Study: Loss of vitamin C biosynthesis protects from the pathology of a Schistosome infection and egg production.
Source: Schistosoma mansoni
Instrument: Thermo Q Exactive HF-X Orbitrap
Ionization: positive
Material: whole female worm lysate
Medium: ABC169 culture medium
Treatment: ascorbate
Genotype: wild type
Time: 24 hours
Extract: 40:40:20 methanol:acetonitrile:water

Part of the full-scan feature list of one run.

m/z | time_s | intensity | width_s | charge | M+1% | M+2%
430.243 | 66 | 2.7e8 | 5 | 1 | 16 | 1
330.227 | 66 | 4.8e7 | 6 | 1 | 11 | -
109.101 | 66 | 3.1e7 | 11 | 1 | 7 | -
599.388 | 66 | 7.3e6 | 7 | 1 | 25 | -
471.305 | 66 | 5.6e6 | 6 | 1 | 18 | -
269.174 | 66 | 4.7e6 | 5 | - | - | -
440.409 | 66 | 4.6e6 | 6 | 1 | 36 | -
357.214 | 66 | 4.3e6 | 3 | 2 | 35 | -
554.440 | 66 | 3.7e6 | 5 | 1 | 33 | 73
512.414 | 66 | 3.6e6 | 5 | - | - | -
209.153 | 66 | 3.5e6 | 7 | - | - | -
585.336 | 66 | 3.5e6 | 7 | 1 | 30 | -
713.420 | 66 | 3.3e6 | 5 | 1 | 25 | -
610.182 | 66 | 3.2e6 | 3 | 1 | 46 | -
444.221 | 66 | 3.1e6 | 5 | - | - | -
125.096 | 66 | 3.0e6 | 5 | - | - | -
376.258 | 66 | 2.8e6 | 7 | - | - | -
399.249 | 66 | 2.7e6 | 3 | - | - | -
291.252 | 66 | 2.5e6 | 6 | - | - | -
127.111 | 66 | 2.5e6 | 14 | - | - | -
488.247 | 66 | 2.4e6 | 7 | - | - | -
856.584 | 66 | 2.4e6 | 12 | - | - | -
331.130 | 66 | 2.3e6 | 5 | - | - | -
286.200 | 66 | 2.2e6 | 3 | - | - | -
254.174 | 67 | 2.8e7 | 11 | 1 | 12 | -
300.180 | 67 | 8.7e6 | 7 | 1 | 15 | -
300.198 | 67 | 7.7e6 | 6 | 2 | 26 | -
243.182 | 67 | 5.7e6 | 8 | 2 | 24 | -
195.138 | 67 | 5.2e6 | 6 | - | - | -
859.602 | 67 | 3.7e6 | 12 | - | - | -
861.618 | 67 | 3.6e6 | 14 | - | - | -
352.305 | 67 | 3.2e6 | 7 | - | - | -
424.320 | 67 | 3.2e6 | 8 | - | - | -
374.216 | 67 | 3.2e6 | 7 | - | - | -
268.263 | 67 | 3.1e6 | 6 | - | - | -
335.278 | 67 | 3.1e6 | 8 | - | - | -
396.331 | 67 | 2.9e6 | 7 | - | - | -
308.279 | 67 | 2.5e6 | 6 | - | - | -
250.190 | 67 | 2.3e6 | 7 | - | - | -
178.086 | 67 | 2.3e6 | 11 | - | - | -
84.081 | 67 | 2.3e6 | 14 | - | - | -
316.212 | 68 | 4.1e8 | 12 | 1 | 12 | 1
416.226 | 68 | 6.4e6 | 7 | 1 | 24 | -
830.567 | 68 | 4.4e6 | 12 | 1 | 52 | -
240.180 | 69 | 1.1e7 | 9 | 1 | 14 | -
485.357 | 69 | 4.4e6 | 11 | 1 | 34 | -
780.552 | 70 | 1.5e7 | 12 | 1 | 45 | -
858.599 | 70 | 7.7e6 | 12 | - | - | -
184.169 | 70 | 5.8e6 | 12 | 1 | 14 | -
768.552 | 70 | 4.0e6 | 14 | - | - | -
782.569 | 72 | 2.4e8 | 12 | 1 | 43 | -
810.599 | 72 | 1.3e8 | 14 | 1 | 46 | 10
808.583 | 72 | 8.1e7 | 14 | 1 | 43 | -
806.568 | 72 | 7.6e7 | 12 | 1 | 45 | -
834.599 | 72 | 3.9e7 | 12 | 1 | 53 | -
836.614 | 72 | 2.9e7 | 14 | 1 | 50 | -
759.571 | 72 | 1.5e7 | 10 | - | - | -
832.583 | 72 | 1.4e7 | 12 | 1 | 51 | -
785.585 | 72 | 1.0e7 | 12 | - | - | -
86.950 | 72 | 6.4e6 | 9 | - | - | -
862.630 | 72 | 6.4e6 | 14 | 1 | 58 | -
796.583 | 72 | 6.0e6 | 14 | - | - | -
860.614 | 72 | 5.6e6 | 14 | - | - | -
772.619 | 72 | 4.5e6 | 12 | - | - | -
804.551 | 72 | 3.2e6 | 12 | 1 | 55 | -
772.584 | 72 | 2.3e6 | 12 | - | - | -
746.603 | 73 | 7.5e6 | 10 | 1 | 53 | 15
718.573 | 73 | 2.5e6 | 11 | - | - | -
132.101 | 74 | 7.6e6 | 7 | - | - | -
706.536 | 74 | 6.7e6 | 11 | 1 | 43 | 11
744.588 | 74 | 6.2e6 | 11 | 1 | 66 | -
102.091 | 74 | 5.1e6 | 14 | - | - | -
86.951 | 74 | 3.3e6 | 9 | - | - | -
142.122 | 74 | 3.3e6 | 8 | - | - | -
754.535 | 74 | 2.9e6 | 11 | 1 | 46 | -
202.107 | 74 | 2.3e6 | 8 | - | - | -
316.220 | 74 | 2.3e6 | 11 | - | - | -
760.584 | 75 | 1.2e8 | 10 | 1 | 40 | 9
786.599 | 75 | 4.1e7 | 12 | 1 | 48 | -
758.568 | 75 | 3.7e7 | 12 | - | - | -
784.579 | 75 | 3.2e7 | 11 | - | - | -
732.551 | 75 | 2.4e7 | 11 | 1 | 46 | -
788.614 | 75 | 1.7e7 | 11 | 1 | 57 | 12
838.629 | 75 | 1.7e7 | 14 | 1 | 47 | -
138.055 | 75 | 1.5e7 | 10 | 1 | 3 | -
734.568 | 75 | 1.3e7 | 10 | 1 | 45 | 10
207.112 | 75 | 1.2e7 | 10 | - | - | -
746.568 | 75 | 6.8e6 | 12 | 1 | 30 | -
768.588 | 75 | 4.5e6 | 12 | 1 | 45 | -
212.200 | 75 | 4.4e6 | 12 | 1 | 16 | -
770.603 | 75 | 3.5e6 | 14 | - | - | -
166.089 | 75 | 3.5e6 | 8 | - | - | -
794.604 | 75 | 3.5e6 | 14 | 1 | 63 | -
316.320 | 75 | 3.3e6 | 12 | - | - | -
774.599 | 75 | 3.2e6 | 11 | 1 | 52 | -
797.587 | 75 | 2.7e6 | 15 | 1 | 23 | -
720.552 | 75 | 2.7e6 | 10 | - | - | -
773.623 | 75 | 2.6e6 | 11 | - | - | -
186.112 | 75 | 2.6e6 | 10 | - | - | -
769.556 | 75 | 2.4e6 | 14 | - | - | -
815.633 | 75 | 2.4e6 | 8 | 1 | 38 | -
756.550 | 75 | 2.3e6 | 14 | - | - | -
701.557 | 76 | 1.3e7 | 7 | 1 | 41 | -
288.289 | 76 | 9.4e6 | 10 | 1 | 17 | -
216.122 | 76 | 6.4e6 | 8 | 1 | 12 | -
146.117 | 76 | 4.5e6 | 5 | - | - | -
729.589 | 76 | 3.7e6 | 8 | 1 | 41 | -
755.604 | 76 | 3.5e6 | 7 | 1 | 49 | -
170.117 | 76 | 3.3e6 | 6 | - | - | -
476.305 | 76 | 3.2e6 | 6 | - | - | -
814.629 | 76 | 2.4e6 | 12 | - | - | -
781.619 | 76 | 2.4e6 | 6 | 1 | 71 | -
166.086 | 77 | 2.8e8 | 10 | 1 | 6 | -
128.107 | 77 | 6.3e7 | 6 | 1 | 4 | -
140.107 | 77 | 2.3e7 | 7 | 1 | 5 | -
216.195 | 77 | 2.0e7 | 5 | 1 | 10 | -
122.096 | 77 | 1.0e7 | 5 | - | - | -
184.073 | 77 | 8.8e6 | 10 | - | - | -
156.138 | 77 | 6.6e6 | 6 | - | - | -
388.253 | 77 | 5.7e6 | 5 | - | - | -
344.227 | 77 | 5.3e6 | 5 | - | - | -
345.274 | 77 | 5.3e6 | 6 | - | - | -
86.096 | 77 | 4.5e6 | 7 | - | - | -
432.279 | 77 | 4.2e6 | 6 | - | - | -
783.634 | 77 | 3.8e6 | 8 | 1 | 43 | 16
703.573 | 77 | 3.8e6 | 7 | 1 | 50 | -
675.541 | 77 | 3.6e6 | 6 | - | - | -
258.278 | 77 | 3.0e6 | 6 | - | - | -
217.154 | 77 | 2.8e6 | 6 | - | - | -
186.148 | 77 | 2.3e6 | 5 | - | - | -
550.385 | 78 | 2.1e7 | 6 | 1 | 31 | -
544.338 | 78 | 1.6e7 | 6 | 1 | 29 | -
572.369 | 78 | 8.1e6 | 6 | 1 | 27 | -
172.133 | 78 | 6.9e6 | 6 | - | - | -
480.344 | 78 | 6.7e6 | 6 | 1 | 22 | -
568.338 | 78 | 5.3e6 | 6 | 1 | 29 | -
570.354 | 78 | 4.8e6 | 6 | 1 | 39 | -
111.116 | 78 | 4.7e6 | 6 | - | - | -
230.247 | 78 | 4.6e6 | 5 | - | - | -
578.416 | 78 | 4.6e6 | 7 | 1 | 30 | -
126.091 | 78 | 3.4e6 | 6 | - | - | -
546.353 | 78 | 3.4e6 | 6 | 1 | 31 | -
608.464 | 78 | 3.3e6 | 7 | 1 | 28 | -
436.353 | 78 | 2.7e6 | 6 | - | - | -
239.148 | 78 | 2.7e6 | 5 | - | - | -
158.117 | 78 | 2.5e6 | 7 | - | - | -
496.339 | 79 | 2.2e8 | 5 | 1 | 21 | 2
524.370 | 79 | 1.9e8 | 5 | 1 | 23 | 3
522.354 | 79 | 4.5e7 | 5 | 1 | 24 | -
583.322 | 79 | 2.1e7 | 3 | 1 | 27 | -
341.304 | 79 | 2.0e7 | 3 | 1 | 17 | -
601.333 | 79 | 1.1e7 | 3 | 1 | 30 | -
438.296 | 79 | 9.0e6 | 5 | - | - | -
482.323 | 79 | 8.0e6 | 5 | 1 | 24 | -
508.374 | 79 | 7.6e6 | 6 | 1 | 27 | -
548.369 | 79 | 7.4e6 | 5 | 1 | 39 | -
520.339 | 79 | 7.3e6 | 5 | - | - | -
482.359 | 79 | 6.6e6 | 5 | 1 | 23 | -
302.195 | 79 | 5.6e6 | 5 | 1 | 17 | -
510.354 | 79 | 5.1e6 | 5 | - | - | -
552.401 | 79 | 4.8e6 | 6 | 1 | 38 | -
160.042 | 79 | 4.6e6 | 5 | - | - | -
466.328 | 79 | 3.3e6 | 7 | 1 | 15 | -
195.122 | 79 | 3.3e6 | 7 | - | - | -
587.353 | 79 | 2.6e6 | 3 | 1 | 25 | -
510.390 | 79 | 2.6e6 | 6 | 1 | 40 | -
126.055 | 81 | 6.7e6 | 6 | - | - | -
188.070 | 81 | 2.9e6 | 6 | - | - | -
114.091 | 81 | 2.5e6 | 8 | - | - | -
104.070 | 82 | 5.3e6 | 6 | - | - | -
118.122 | 83 | 3.4e6 | 5 | - | - | -
171.112 | 83 | 3.2e6 | 6 | - | - | -
235.118 | 83 | 2.7e6 | 6 | - | - | -
123.055 | 87 | 3.2e7 | 15 | - | - | -
134.117 | 87 | 2.3e6 | 8 | - | - | -
83.060 | 92 | 6.2e6 | 13 | 1 | 4 | -
118.086 | 94 | 1.7e7 | 7 | - | - | -
123.055 | 98 | 2.3e7 | 11 | - | - | -
118.086 | 104 | 1.6e8 | 6 | - | - | -
123.055 | 107 | 2.7e7 | 10 | - | - | -
83.060 | 110 | 5.3e6 | 27 | - | - | -
74.060 | 110 | 3.0e6 | 38 | - | - | -
146.980 | 111 | 2.7e6 | 8 | - | - | -
123.055 | 112 | 3.3e7 | 7 | - | - | -
118.086 | 114 | 2.4e8 | 8 | - | - | -
128.107 | 114 | 4.5e7 | 9 | - | - | -
123.055 | 117 | 3.3e7 | 5 | - | - | -
212.095 | 117 | 1.3e7 | 22 | 1 | 6 | 3
216.195 | 117 | 3.6e6 | 25 | 1 | 11 | -
128.107 | 118 | 6.0e7 | 8 | 1 | 4 | -
140.068 | 118 | 4.1e6 | 23 | - | - | -
119.089 | 120 | 1.2e7 | 6 | 1 | 2 | -
123.055 | 123 | 3.7e7 | 15 | - | - | -
104.107 | 123 | 3.3e6 | 5 | - | - | -
127.123 | 123 | 2.6e6 | 6 | - | - | -
118.086 | 124 | 3.0e8 | 7 | 1 | 5 | -
128.107 | 124 | 5.2e7 | 9 | - | - | -
144.982 | 124 | 1.5e7 | 22 | - | - | -
132.101 | 124 | 4.2e6 | 10 | 1 | 4 | -
146.980 | 124 | 4.1e6 | 8 | - | - | -
